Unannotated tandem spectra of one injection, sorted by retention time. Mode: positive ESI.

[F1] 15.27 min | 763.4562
minor [0-20%] at m/z 154.940 192.956 342.998 343.148 361.202 467.814 477.227.
major [20-100%] at m/z 343.193.

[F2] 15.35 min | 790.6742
minor [0-20%] at m/z 57.069 60.080 67.054 71.085 86.096 87.099 91.053 95.085 124.999 127.003 187.080 341.304 649.517.
major [20-100%] at m/z 120.965 164.007 184.073 185.076 186.077.

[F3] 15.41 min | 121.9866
minor [0-20%] at m/z 53.038 58.942 59.940 65.038 67.054 79.053 80.049 94.064 95.049 107.072 107.971.
major [20-100%] at m/z 57.934.

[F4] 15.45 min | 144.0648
minor [0-20%] at m/z 68.049 86.059 115.053 116.061.
major [20-100%] at m/z 55.054 56.049 69.069 70.064 84.044 86.096 88.039 96.044 98.059 98.096 116.106 126.054 129.995 144.065.

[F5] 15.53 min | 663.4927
minor [0-20%] at m/z 55.028 57.069 496.268 607.389 663.489.
major [20-100%] at m/z 327.076 383.139 439.201 495.264 551.326.

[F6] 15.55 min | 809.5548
minor [0-20%] at m/z 60.080 71.072 81.069 124.999 146.981 626.589.
major [20-100%] at m/z 86.096 184.072.

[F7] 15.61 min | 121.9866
minor [0-20%] at m/z 53.038 58.942 59.940 75.945 79.054 94.064 107.072 107.971.
major [20-100%] at m/z 57.934.

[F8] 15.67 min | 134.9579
minor [0-20%] at m/z 57.934 58.942 74.975 75.945 76.953 79.054 84.959 91.053 93.069 95.048 104.947 107.085 121.016 125.011.
major [20-100%] at m/z 56.964 70.980 88.990 107.000.

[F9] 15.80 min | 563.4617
minor [0-20%] at m/z 57.070 63.894 69.069 71.085 81.069 93.069 95.085 109.101 121.100 215.771 244.864 285.243 422.355.
major [20-100%] at m/z 563.461.

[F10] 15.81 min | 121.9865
minor [0-20%] at m/z 53.038 59.940 67.054 75.945 79.053 94.064 95.048 107.072 107.971.
major [20-100%] at m/z 57.934.

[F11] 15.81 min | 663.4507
minor [0-20%] at m/z 57.069 184.073 204.867 437.828 470.363 607.389 629.006.
major [20-100%] at m/z 327.076 383.139 439.201 495.263 551.326.

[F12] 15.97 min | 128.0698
minor [0-20%] at m/z 55.041 55.054 68.049 82.065 83.073 102.046 128.071.
major [20-100%] at m/z 70.065 100.075.

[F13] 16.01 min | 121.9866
minor [0-20%] at m/z 53.038 58.942 59.940 67.054 79.054 80.049 94.064 95.048 107.072 107.971.
major [20-100%] at m/z 57.934.

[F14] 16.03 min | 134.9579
minor [0-20%] at m/z 57.934 58.942 74.975 75.945 76.952 79.054 84.959 91.053 93.069 95.048 104.947 107.085 121.016 125.011.
major [20-100%] at m/z 56.964 70.980 88.990 107.000.

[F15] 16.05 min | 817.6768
minor [0-20%] at m/z 60.080 86.096 87.099 124.999 186.077.
major [20-100%] at m/z 184.072 185.076.

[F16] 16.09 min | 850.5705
minor [0-20%] at m/z 109.867 124.999 173.173 191.194 319.027 321.706 458.708 462.911 533.378 594.144.
major [20-100%] at m/z 86.096 162.955 184.072.

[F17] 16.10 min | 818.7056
minor [0-20%] at m/z 60.080 71.072 86.096 87.099 124.999 146.981 186.077.
major [20-100%] at m/z 184.072 185.076.

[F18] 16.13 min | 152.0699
major [20-100%] at m/z 56.010 79.053 80.049 87.955 92.024 96.080 106.010 106.064 107.048 108.044 109.052 110.035 110.059 122.059 123.067 124.075 134.059 152.072.

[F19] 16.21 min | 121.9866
minor [0-20%] at m/z 53.038 59.940 67.054 79.053 80.049 94.064 95.048 107.072 107.971.
major [20-100%] at m/z 57.934.

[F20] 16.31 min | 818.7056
minor [0-20%] at m/z 60.080 86.096 87.099 120.965 124.999 186.077.
major [20-100%] at m/z 184.072 185.076.

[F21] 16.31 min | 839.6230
minor [0-20%] at m/z 60.080 86.096 87.099 124.999 185.076 186.077.
major [20-100%] at m/z 184.072.

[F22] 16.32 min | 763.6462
minor [0-20%] at m/z 56.965 60.080 86.096 87.099 124.999 136.931 154.941 172.952 187.080 210.967 228.979 344.196 361.203 477.226.
major [20-100%] at m/z 184.072 185.076 186.077 343.193.

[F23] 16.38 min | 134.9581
minor [0-20%] at m/z 57.934 58.942 74.975 75.945 76.953 79.054 84.959 91.053 93.069 95.048 104.947 107.085 121.016 125.011.
major [20-100%] at m/z 56.964 70.980 88.990 107.000.

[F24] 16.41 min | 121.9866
minor [0-20%] at m/z 53.038 59.940 67.054 79.054 80.049 94.064 95.048 107.072 107.971.
major [20-100%] at m/z 57.934.

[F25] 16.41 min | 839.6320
minor [0-20%] at m/z 60.080 86.096 124.999 185.076.
major [20-100%] at m/z 184.072.

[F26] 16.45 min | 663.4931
minor [0-20%] at m/z 57.069 77.915 135.054 184.072 327.076 607.391 632.292.
major [20-100%] at m/z 383.139 439.202 495.265 551.328 663.493.

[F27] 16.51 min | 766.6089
minor [0-20%] at m/z 60.080 61.084 86.096 87.099 104.107 124.999 187.080 264.268 345.208 615.602.
major [20-100%] at m/z 184.072 185.076 186.077.

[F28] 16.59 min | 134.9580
minor [0-20%] at m/z 57.934 58.942 74.975 75.945 76.953 79.053 84.959 91.053 93.069 95.048 104.947 107.000 107.085 121.016 125.010.
major [20-100%] at m/z 56.964 70.980 88.990.

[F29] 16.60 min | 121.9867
minor [0-20%] at m/z 53.038 59.940 67.054 79.054 94.064 107.072 107.971.
major [20-100%] at m/z 57.934.

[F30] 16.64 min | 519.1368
minor [0-20%] at m/z 73.046 89.094 131.071 149.044 225.042 239.093 281.051 283.028 308.332 359.028 415.033 456.784.
major [20-100%] at m/z 91.057 167.054 299.060 344.976.

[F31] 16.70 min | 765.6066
minor [0-20%] at m/z 60.080 67.054 86.096 87.099 95.085 124.999 389.304.
major [20-100%] at m/z 184.072 185.076 186.077.

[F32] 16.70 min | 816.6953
minor [0-20%] at m/z 60.080 86.096 124.999 185.076 186.077.
major [20-100%] at m/z 184.072.

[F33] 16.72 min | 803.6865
minor [0-20%] at m/z 60.080 86.096 87.099 124.999 186.077.
major [20-100%] at m/z 184.072 185.076.

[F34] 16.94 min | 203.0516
minor [0-20%] at m/z 55.054 67.054 76.942 81.069 84.959 95.085 105.069 107.085 119.085 121.100 133.100 147.116.
major [20-100%] at m/z 91.053 203.051.

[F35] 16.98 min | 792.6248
minor [0-20%] at m/z 60.080 71.072 86.096 87.099 104.107 120.965 124.999 127.003 164.007 187.080 264.268.
major [20-100%] at m/z 184.072 185.076 186.077.

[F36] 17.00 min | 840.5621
minor [0-20%] at m/z 60.080 86.096 87.099 124.999 185.076 186.077.
major [20-100%] at m/z 184.072.

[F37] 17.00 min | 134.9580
minor [0-20%] at m/z 57.934 58.942 74.975 75.945 76.952 79.053 84.959 91.053 93.069 95.048 104.947 106.963 107.000 121.016 125.011.
major [20-100%] at m/z 56.964 70.980 88.990.

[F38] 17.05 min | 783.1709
minor [0-20%] at m/z 86.096 124.999 146.981 185.075.
major [20-100%] at m/z 184.072.

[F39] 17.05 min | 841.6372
minor [0-20%] at m/z 60.080 86.096 87.099 124.999 186.077.
major [20-100%] at m/z 184.072 185.076.

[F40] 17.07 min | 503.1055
minor [0-20%] at m/z 69.069 83.084 97.101 98.101 224.029 239.094 252.975 264.267 281.051 359.027 415.034.
major [20-100%] at m/z 73.046 91.057 149.044 167.054 299.061 344.975.

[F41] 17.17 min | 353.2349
minor [0-20%] at m/z 56.964 353.234.
major [20-100%] at m/z 321.209 339.219.

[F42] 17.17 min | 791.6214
minor [0-20%] at m/z 60.080 86.096 87.099 124.999 127.003 187.080.
major [20-100%] at m/z 184.072 185.076 186.077.

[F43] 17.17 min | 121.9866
minor [0-20%] at m/z 53.038 59.940 67.054 75.945 79.054 80.049 94.064 95.048 107.072 107.971 121.986.
major [20-100%] at m/z 57.934.

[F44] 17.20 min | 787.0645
minor [0-20%] at m/z 60.080 86.096 124.999 185.076.
major [20-100%] at m/z 184.072.

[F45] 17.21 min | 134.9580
minor [0-20%] at m/z 58.942 74.975 79.054 84.959 103.005 121.016 125.011.
major [20-100%] at m/z 56.964 70.980 88.990 107.000.

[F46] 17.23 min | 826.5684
minor [0-20%] at m/z 57.069 60.080 71.072 104.106 124.999 356.852 767.494.
major [20-100%] at m/z 86.096 162.955 184.072.

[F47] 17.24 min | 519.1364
minor [0-20%] at m/z 86.096 181.070 235.008 239.094 253.019 281.049 283.030 359.027 415.037 469.517.
major [20-100%] at m/z 73.046 91.057 149.044 167.054 299.060 344.975.

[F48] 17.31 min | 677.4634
minor [0-20%] at m/z 84.959 98.974 116.985 184.072 314.207 331.214 332.217 351.220 352.223 393.229 394.233.
major [20-100%] at m/z 313.203 319.193 320.196 337.203 338.207 375.219 376.223.

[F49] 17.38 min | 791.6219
minor [0-20%] at m/z 60.080 86.096 87.099 124.999 186.077 371.224.
major [20-100%] at m/z 184.073 185.076.

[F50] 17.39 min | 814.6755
minor [0-20%] at m/z 60.080 86.096 104.106 124.999 185.076 186.077.
major [20-100%] at m/z 184.072.

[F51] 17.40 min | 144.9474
minor [0-20%] at m/z 53.038 55.017 57.033 67.924 70.980 71.048 86.942 98.975 99.043 100.957 102.969 105.069 117.069 120.980 130.932.
major [20-100%] at m/z 56.964 84.959.

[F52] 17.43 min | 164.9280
minor [0-20%] at m/z 56.942 58.997 73.013 77.008 91.023 101.008 104.907 104.963 109.034 123.013 132.902 133.034.
major [20-100%] at m/z 68.982 86.992 105.002 119.018 137.029.

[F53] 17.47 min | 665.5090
minor [0-20%] at m/z 57.070 67.054 69.069 81.069 83.085 86.096 95.085 97.100 184.073 192.062 327.228 337.270 339.220 339.287 359.255.
major [20-100%] at m/z 665.509.

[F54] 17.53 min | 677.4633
minor [0-20%] at m/z 84.959 86.095 104.106 116.985 184.072 311.187 313.203 321.209 331.213 337.156 339.219 351.219 355.213 369.225 393.229.
major [20-100%] at m/z 319.193 337.203 375.219.

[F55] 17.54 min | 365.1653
minor [0-20%] at m/z 168.947 186.957 204.968 208.963 271.193 333.141 351.149.
major [20-100%] at m/z 56.964 136.920 154.931 172.941 190.952.

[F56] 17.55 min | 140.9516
minor [0-20%] at m/z 56.964 60.986 63.928 76.927 78.996 80.992 82.946 84.959 96.962 97.007 98.941 111.022 115.053 125.038 126.936.
major [20-100%] at m/z 99.002 113.018 127.034.

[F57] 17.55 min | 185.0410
minor [0-20%] at m/z 56.964 60.957 70.980 84.959 106.962 124.973 143.000 143.085 156.974 157.034 157.100 161.011 170.108 174.984.
major [20-100%] at m/z 88.952.

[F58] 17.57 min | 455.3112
minor [0-20%] at m/z 57.069 71.085 81.069 95.085 126.005 136.930 154.941 169.133 172.951 210.967 228.978 242.223 268.841 274.905 315.154 329.171 337.203.
major [20-100%] at m/z 455.311.

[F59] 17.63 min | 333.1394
minor [0-20%] at m/z 70.980 120.926 121.101 136.921 138.936 168.947 186.957 204.968 208.963 271.194.
major [20-100%] at m/z 56.964 154.931 172.942 190.952.

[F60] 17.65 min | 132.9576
minor [0-20%] at m/z 56.942 58.997 70.065 72.937 77.008 90.947 91.023 101.008 104.907 105.069 123.013.
major [20-100%] at m/z 68.982 86.992 105.002 119.018.

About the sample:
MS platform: Orbitrap Fusion Lumos
Study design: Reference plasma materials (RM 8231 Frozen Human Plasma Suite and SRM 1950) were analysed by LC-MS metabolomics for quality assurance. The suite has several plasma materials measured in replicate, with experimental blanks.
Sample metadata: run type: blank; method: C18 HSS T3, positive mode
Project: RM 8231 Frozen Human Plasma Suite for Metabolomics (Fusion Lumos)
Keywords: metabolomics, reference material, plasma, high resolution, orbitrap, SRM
